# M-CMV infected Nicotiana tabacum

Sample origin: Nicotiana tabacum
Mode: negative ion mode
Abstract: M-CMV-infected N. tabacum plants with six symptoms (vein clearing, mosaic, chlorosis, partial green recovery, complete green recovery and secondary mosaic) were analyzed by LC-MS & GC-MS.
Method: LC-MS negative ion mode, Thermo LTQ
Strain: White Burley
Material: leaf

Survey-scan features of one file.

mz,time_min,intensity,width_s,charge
510.5,5.40,3.7e4,2,1
251.5,5.40,3.3e4,2,-
859.6,5.40,2.9e4,2,-
507.5,5.40,2.8e4,2,-
506.5,5.40,1.3e4,2,-
300.4,5.40,1.0e4,2,-
353.3,5.40,8.3e3,2,-
600.5,5.40,8.0e3,2,-
721.7,5.40,7.6e3,6,1
505.4,5.41,1.6e4,2,-
635.0,5.41,1.2e4,2,-
227.2,5.42,1.6e5,2,1
655.6,5.42,8.0e3,4,-
277.2,5.42,2.4e5,2,1
860.2,5.42,5.3e4,22,-
221.3,5.42,8.2e3,2,-
295.4,5.42,7.7e3,2,1
397.1,5.42,6.6e3,2,-
719.7,5.43,1.2e4,12,-
663.2,5.43,7.2e3,2,-
325.3,5.44,1.9e5,2,1
386.9,5.44,7.0e4,2,1
656.7,5.44,9.4e3,2,1
770.7,5.44,6.6e3,3,-
385.7,5.44,6.2e3,1,-
669.5,5.44,9.4e3,3,1
293.3,5.45,2.0e4,2,1
106.2,5.45,8.1e3,4,-
244.3,5.46,1.1e4,3,1
485.3,5.46,1.0e4,2,-
720.7,5.46,6.5e3,6,-
301.3,5.47,6.6e4,2,1
242.3,5.47,1.2e4,4,-
262.3,5.47,8.2e3,2,-
253.3,5.47,5.6e4,2,-
269.4,5.47,1.5e4,6,-
653.5,5.47,9.2e3,3,1
595.4,5.47,8.2e3,2,1
271.4,5.48,1.9e4,3,1
433.4,5.48,1.4e4,2,1
507.5,5.48,1.0e4,2,-
270.6,5.48,9.3e3,2,-
92.3,5.49,1.3e4,4,-
481.4,5.49,1.6e5,2,1
241.3,5.49,4.7e4,2,-
667.5,5.49,1.1e4,10,-
845.6,5.50,1.0e4,8,-
291.3,5.50,9.4e3,3,1
248.3,5.50,7.8e3,1,-
279.4,5.51,1.1e5,2,1
339.4,5.51,9.2e4,2,1
401.0,5.51,2.7e4,2,1
675.3,5.51,2.5e4,2,-
400.3,5.51,1.2e4,2,-
483.4,5.52,2.7e4,2,1
205.2,5.52,5.0e4,2,1
406.9,5.52,1.5e4,4,-
495.4,5.52,7.8e3,2,-
555.5,5.52,7.5e3,2,-
662.8,5.53,1.0e4,9,-
392.8,5.53,8.9e3,11,-
372.7,5.53,7.1e3,2,-
506.7,5.53,6.5e3,9,-
762.8,5.53,6.5e3,2,-
331.4,5.54,2.6e5,26,-
305.2,5.54,2.1e5,2,1
399.1,5.54,1.1e4,4,-
485.5,5.54,9.2e3,2,-
546.8,5.54,7.0e3,3,-
861.3,5.55,2.8e4,25,-
675.3,5.55,4.4e4,2,1
712.6,5.55,2.0e4,6,1
267.3,5.55,8.5e3,3,1
461.5,5.55,7.3e3,3,1
697.3,5.55,5.9e3,2,1
483.5,5.56,2.3e4,2,-
286.6,5.57,8.3e4,2,1
285.5,5.57,2.4e4,2,-
301.3,5.57,9.6e3,2,1
396.4,5.58,1.3e4,1,-
888.3,5.58,1.1e4,26,-
397.4,5.58,5.9e3,2,-
255.3,5.59,1.2e6,2,1
473.4,5.59,3.8e5,2,1
534.9,5.59,1.8e5,2,1
918.6,5.59,1.8e4,2,1
511.1,5.59,1.7e4,2,-
875.7,5.59,1.3e4,7,1
804.8,5.59,1.3e4,2,1
818.9,5.59,1.2e4,3,-
917.6,5.59,7.2e3,3,-
916.5,5.59,7.0e3,10,-
793.7,5.59,3.4e4,7,1
513.2,5.59,1.1e4,2,-
510.7,5.59,9.0e3,1,-
533.4,5.59,7.3e3,3,-
398.6,5.59,6.9e3,4,-
849.4,5.60,8.6e3,21,-
254.6,5.61,1.9e4,7,-
106.6,5.61,1.9e4,6,-
